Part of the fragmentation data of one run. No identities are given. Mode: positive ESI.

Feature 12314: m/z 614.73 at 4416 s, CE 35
294.23 18
309.56 17
315.03 17
317.28 11
321.41 12
323.19 15
339.22 14
344.03 27
349.04 20
350.15 16
362.12 19
367.16 12
385.05 11
398.45 15
410.43 24
423.25 11
439.94 22
441.30 13
498.28 35
533.54 22
540.24 12
543.74 11
561.53 20
579.25 17
583.17 11
596.34 100
597.31 63
614.56 12

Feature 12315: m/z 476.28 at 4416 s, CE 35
335.25 100
387.30 1
458.33 5

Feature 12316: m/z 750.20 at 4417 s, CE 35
253.12 41
266.14 44
301.14 45
307.18 37
326.14 33
342.91 77
361.10 39
394.95 49
441.06 36
449.41 48
454.18 49
465.10 50
521.49 43
542.58 34
551.53 36
575.24 41
596.11 31
609.47 33
615.29 32
649.43 100
687.39 33
689.46 97
697.92 66
705.36 36
713.11 83
731.45 67
732.67 58
733.42 32

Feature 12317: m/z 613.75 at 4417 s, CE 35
253.31 34
291.33 14
303.56 10
309.04 9
319.56 11
361.03 40
361.98 15
369.13 10
393.24 15
409.02 10
412.17 11
421.31 100
439.31 45
440.44 18
459.48 11
466.27 21
479.25 21
487.14 10
497.14 9
511.38 12
523.96 9
539.13 16
542.77 20
553.32 25
577.22 28
595.03 73
595.94 36
596.83 12

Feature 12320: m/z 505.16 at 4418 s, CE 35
179.95 12
253.16 32
261.22 10
282.95 15
285.28 15
293.32 12
307.14 9
329.55 15
332.89 11
333.56 24
348.14 20
351.30 16
373.18 17
377.38 24
384.08 15
393.60 13
406.62 13
412.11 10
412.77 15
417.61 12
431.34 20
436.08 31
447.56 13
455.39 12
458.94 25
469.34 26
487.28 100
496.80 25

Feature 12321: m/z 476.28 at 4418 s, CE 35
335.24 100
458.20 4

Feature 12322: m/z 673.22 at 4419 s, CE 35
291.12 23
300.00 15
348.20 19
350.19 13
360.39 23
371.61 31
378.01 20
391.22 17
395.46 14
407.52 27
429.55 17
479.52 13
484.15 17
485.35 24
489.37 17
510.42 13
511.30 38
516.35 25
525.37 15
531.41 14
532.58 14
601.68 15
631.94 47
637.47 41
641.20 50
653.77 30
654.61 100
655.57 66

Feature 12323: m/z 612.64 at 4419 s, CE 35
253.10 22
253.97 16
263.31 16
303.07 28
359.40 15
360.23 42
360.99 27
380.37 18
419.31 17
420.38 29
421.28 20
423.46 13
425.24 15
439.30 13
450.22 23
453.28 16
459.16 16
466.15 17
493.67 29
526.14 16
568.50 14
576.41 25
577.72 20
584.12 29
585.41 20
594.12 100
595.31 78
603.79 16

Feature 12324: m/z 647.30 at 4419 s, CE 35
189.23 6
274.27 6
275.20 6
276.07 27
284.12 6
293.26 14
294.21 21
325.23 4
337.12 24
338.23 15
342.25 4
395.93 24
419.50 4
421.37 5
437.02 5
455.19 6
456.41 12
467.15 16
468.25 18
542.80 6
551.04 4
577.37 5
587.72 6
602.45 6
612.36 23
630.21 100
634.60 5
639.43 9

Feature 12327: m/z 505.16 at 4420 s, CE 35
161.29 14
165.97 19
181.24 12
211.11 21
239.17 7
247.30 19
253.14 75
255.37 8
257.14 8
281.14 10
293.41 8
303.30 22
317.35 13
333.34 27
341.13 15
365.39 13
405.49 13
407.32 10
417.37 13
427.06 24
435.05 15
446.34 8
453.74 19
469.69 19
470.34 15
471.18 19
487.27 100
488.23 30

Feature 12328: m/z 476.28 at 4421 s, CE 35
335.23 100
458.23 5

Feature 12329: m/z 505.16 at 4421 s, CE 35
252.27 21
253.24 63
254.06 34
255.10 29
256.29 18
269.12 24
289.19 20
309.12 32
351.22 20
367.37 22
380.03 23
409.74 38
410.36 32
432.74 73
445.85 34
448.34 21
455.58 20
457.43 22
460.08 39
465.13 29
472.13 41
473.34 18
481.60 18
482.80 22
487.35 95
488.40 100
489.74 19
497.19 48

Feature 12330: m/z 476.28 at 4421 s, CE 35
297.17 2
335.25 32
336.21 100
387.30 1
458.23 1
459.18 6
460.34 1

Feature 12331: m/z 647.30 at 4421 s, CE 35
275.11 32
276.21 21
293.04 23
294.23 51
320.19 15
337.10 22
338.11 12
382.23 9
419.45 27
420.45 9
437.28 11
438.38 13
450.10 23
455.42 18
467.13 15
468.12 26
476.53 12
486.19 10
545.67 9
553.44 9
566.75 13
575.81 17
604.35 9
609.66 13
612.40 40
616.33 14
629.72 100
630.39 74

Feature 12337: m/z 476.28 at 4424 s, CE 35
335.21 56
336.21 100
458.18 3
459.21 4

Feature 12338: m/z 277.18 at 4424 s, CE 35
176.98 1
235.15 100

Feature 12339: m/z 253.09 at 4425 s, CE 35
106.92 4
123.46 3
128.90 10
129.96 12
130.92 8
150.86 35
151.98 100
153.02 86
154.04 4
155.07 2
156.06 3
156.95 3
166.00 3
167.23 2
168.20 2
171.22 3
176.78 3
178.97 6
181.12 5
184.87 2
196.22 3
199.23 10
213.05 3
225.16 8
226.17 4
227.18 18
237.12 15
240.06 39

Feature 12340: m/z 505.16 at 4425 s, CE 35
200.90 10
226.32 7
233.11 9
253.13 7
254.29 17
255.09 8
256.26 13
281.35 12
284.08 5
291.34 18
310.11 7
311.22 17
313.23 22
319.59 16
325.43 19
343.45 7
367.96 9
391.13 6
407.37 17
408.43 29
426.78 6
443.85 9
448.13 7
460.38 8
465.07 10
488.23 100
489.28 10
497.41 33

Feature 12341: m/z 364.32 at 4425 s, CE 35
107.00 1
120.97 3
135.03 2
149.06 3
163.13 2
305.24 100

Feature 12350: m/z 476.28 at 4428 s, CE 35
335.26 38
336.22 100
458.31 2
459.29 5

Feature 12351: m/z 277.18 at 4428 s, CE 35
177.07 1
235.10 100

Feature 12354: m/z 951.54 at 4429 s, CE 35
303.23 2
335.30 52
412.23 3
453.23 2
457.94 4
476.09 100
615.24 2
642.09 8
658.84 3
672.31 5
737.56 7
742.77 2
747.35 2
771.28 3
773.71 16
777.05 2
779.06 2
782.49 2
788.37 3
835.48 3
895.54 6
904.55 7
907.12 2
908.04 6
914.73 5
918.76 7
923.36 2
934.93 10

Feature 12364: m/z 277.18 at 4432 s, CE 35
177.09 2
235.10 100

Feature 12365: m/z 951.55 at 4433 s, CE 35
274.12 2
335.25 40
339.99 6
404.87 2
475.65 18
476.26 100
585.18 4
601.60 3
630.26 6
644.50 2
648.63 3
659.31 9
665.80 12
667.51 4
713.13 5
727.45 7
757.44 3
789.31 13
811.44 5
848.68 2
867.97 5
891.19 6
905.17 8
906.74 3
907.56 6
915.86 5
932.63 7
933.45 5

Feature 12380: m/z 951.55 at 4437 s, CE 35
317.20 3
335.26 58
419.44 5
435.50 3
458.24 5
476.06 100
581.44 6
603.04 2
615.54 3
620.14 2
622.78 3
641.37 4
657.19 2
759.09 4
765.37 5
779.56 2
789.56 3
804.03 3
869.66 2
872.23 2
905.60 6
906.46 3
907.59 8
918.97 3
932.66 2
933.52 12

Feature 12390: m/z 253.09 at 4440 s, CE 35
109.88 3
118.06 4
118.82 3
123.94 4
128.76 14
129.97 7
145.51 3
147.82 3
150.98 84
151.99 100
153.01 11
167.37 5
168.13 3
169.20 3
175.97 4
180.09 8
194.04 3
198.05 9
199.57 3
206.01 12
211.37 6
218.05 4
225.19 7
226.04 21
236.08 23
237.91 3
239.12 27
239.91 3

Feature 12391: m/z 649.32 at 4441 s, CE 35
195.84 5
277.25 13
293.12 4
295.17 14
307.09 5
313.15 4
337.14 13
349.49 4
351.64 5
384.98 4
424.99 4
427.18 5
439.25 19
447.27 6
450.81 11
451.46 11
456.67 5
457.29 15
469.10 17
539.53 5
602.98 4
605.08 10
611.59 5
613.51 20
617.04 12
621.15 4
631.11 100
649.25 7

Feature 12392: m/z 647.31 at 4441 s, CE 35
249.25 9
265.26 8
267.23 12
275.28 13
283.12 7
293.23 15
300.92 11
337.13 10
355.12 10
391.79 10
419.03 16
427.14 11
437.26 66
455.29 80
467.48 8
479.41 10
485.33 11
500.29 8
503.91 7
517.48 7
518.37 7
603.89 12
609.33 45
610.48 37
611.45 16
628.59 20
629.30 100
638.37 9

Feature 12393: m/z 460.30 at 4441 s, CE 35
165.98 1
277.13 3
284.24 2
295.01 1
302.23 2
320.17 1
330.19 2
348.27 7
396.37 2
414.34 100
442.31 24

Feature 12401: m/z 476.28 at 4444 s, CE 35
335.24 100
458.14 4

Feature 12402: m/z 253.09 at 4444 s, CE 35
106.86 5
128.81 12
129.88 10
140.99 3
145.95 3
150.95 100
152.00 89
153.14 7
166.60 6
167.96 3
169.02 5
170.06 4
179.36 3
180.16 6
186.05 5
197.26 3
198.02 14
200.19 3
205.99 19
208.16 3
218.12 8
224.18 3
225.09 4
226.09 20
235.94 29
237.71 5
239.06 24
253.06 36

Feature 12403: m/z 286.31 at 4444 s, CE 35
268.29 100
286.38 4

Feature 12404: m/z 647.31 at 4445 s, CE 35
275.25 7
299.22 7
301.31 5
337.35 13
401.40 6
411.53 8
419.05 16
437.26 63
449.38 6
453.45 9
455.24 79
459.23 6
467.29 16
472.78 8
485.25 10
513.39 10
517.33 10
574.40 6
576.74 6
592.76 6
609.29 18
611.08 37
615.48 8
628.45 32
629.27 100
630.31 10
635.45 6
638.17 9

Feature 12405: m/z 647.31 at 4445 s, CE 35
275.07 6
277.33 13
295.24 4
336.55 5
337.25 18
401.08 3
405.23 4
419.24 4
439.00 8
456.29 4
457.44 5
466.93 5
469.23 3
475.09 10
477.53 6
487.12 4
525.85 3
543.73 5
559.15 3
560.11 13
565.41 6
575.30 4
605.36 5
611.25 7
613.34 16
631.11 100
637.44 5
640.65 4

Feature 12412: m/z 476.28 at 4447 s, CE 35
335.25 100
458.23 5

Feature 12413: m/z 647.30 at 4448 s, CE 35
275.21 5
286.48 5
293.27 7
301.33 5
305.14 6
335.32 5
337.16 9
345.06 6
387.15 5
401.31 10
409.35 5
411.31 9
417.28 6
437.27 44
453.08 5
455.06 63
463.45 4
467.22 7
473.29 5
479.46 5
517.23 5
557.89 5
583.24 10
591.25 7
601.39 4
611.14 35
615.39 7
629.22 100

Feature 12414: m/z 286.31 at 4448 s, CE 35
268.28 100
286.29 3

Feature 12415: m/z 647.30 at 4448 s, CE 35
277.11 12
295.08 31
323.52 5
337.08 9
349.42 7
352.08 4
358.17 5
391.07 5
397.43 7
402.56 5
410.51 8
421.24 8
439.08 4
457.08 19
469.17 9
500.25 15
529.44 5
546.54 5
560.19 10
575.35 4
579.49 10
582.02 7
585.40 5
590.44 7
591.28 7
613.13 14
630.48 14
631.31 100

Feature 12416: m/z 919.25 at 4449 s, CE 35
302.97 69
465.08 17
627.18 1
757.06 100
900.70 2

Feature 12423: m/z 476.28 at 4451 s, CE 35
335.22 100
458.15 5

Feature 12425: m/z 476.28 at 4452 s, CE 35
335.32 14
336.26 100
441.38 2
459.31 6
468.70 2

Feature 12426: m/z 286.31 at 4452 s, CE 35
268.24 100
269.44 1
286.36 3

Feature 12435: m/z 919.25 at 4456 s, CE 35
303.10 64
465.08 22
595.03 1
626.99 2
757.06 100
901.41 2

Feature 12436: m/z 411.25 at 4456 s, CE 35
207.34 6
213.02 7
223.13 6
253.15 7
257.28 4
265.21 6
269.61 7
277.31 32
290.28 5
293.13 6
295.29 9
297.22 10
311.25 6
317.32 6
319.24 4
323.20 9
334.13 6
336.20 5
344.82 5
347.07 12
352.06 4
353.28 6
367.08 5
370.16 4
375.36 8
377.34 8
383.00 4
393.22 100

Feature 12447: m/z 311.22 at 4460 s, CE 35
178.08 1
224.21 1
237.42 4
238.27 1
271.09 2
276.07 11
294.15 100

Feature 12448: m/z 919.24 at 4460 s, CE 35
301.99 1
303.05 77
465.07 23
595.03 1
611.10 1
756.48 8
757.09 100
823.36 1
900.45 2

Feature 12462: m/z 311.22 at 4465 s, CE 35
178.00 1
237.21 2
238.20 5
244.12 1
266.22 1
267.10 2
271.03 2
276.22 9
294.15 100
295.21 1

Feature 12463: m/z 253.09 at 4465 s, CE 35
102.95 4
106.32 4
123.11 5
128.91 5
129.96 10
146.06 7
150.92 100
151.94 99
153.05 9
153.95 4
168.07 7
171.81 3
178.86 6
180.02 4
185.96 4
195.09 6
197.39 7
198.08 12
206.11 33
208.10 12
211.98 4
218.08 16
226.05 16
233.10 4
235.97 47
238.05 7
238.98 34
253.10 29

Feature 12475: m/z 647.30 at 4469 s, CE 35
275.21 5
293.14 7
340.99 4
381.26 4
391.23 5
393.26 11
401.30 10
409.24 9
411.17 5
415.39 5
419.12 11
427.00 9
437.28 60
443.49 4
455.10 100
472.97 13
485.35 6
487.30 9
494.48 4
573.63 5
593.37 4
600.92 4
603.36 5
604.17 4
611.08 31
628.78 22
629.47 42
630.50 5

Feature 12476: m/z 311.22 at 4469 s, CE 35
178.21 3
196.07 1
237.42 1
238.24 4
276.18 10
284.28 1
294.19 100

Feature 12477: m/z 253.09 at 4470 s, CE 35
77.73 3
122.93 2
128.98 13
129.96 8
145.94 4
148.21 3
150.91 99
151.95 100
153.06 8
168.04 7
170.15 4
175.99 9
179.96 4
182.13 3
186.08 5
188.02 4
198.05 9
205.97 38
208.13 6
209.04 4
210.09 3
210.97 4
212.05 4
218.05 11
221.16 3
226.13 25
236.07 70
239.07 27

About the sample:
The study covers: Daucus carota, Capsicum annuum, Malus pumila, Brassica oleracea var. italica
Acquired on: LTQ-FT (Thermo Fisher Scientific)
Run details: tissue: fruit; isolate: KDRI2022_SE62_KP006; organism: Solanum melongena
Project: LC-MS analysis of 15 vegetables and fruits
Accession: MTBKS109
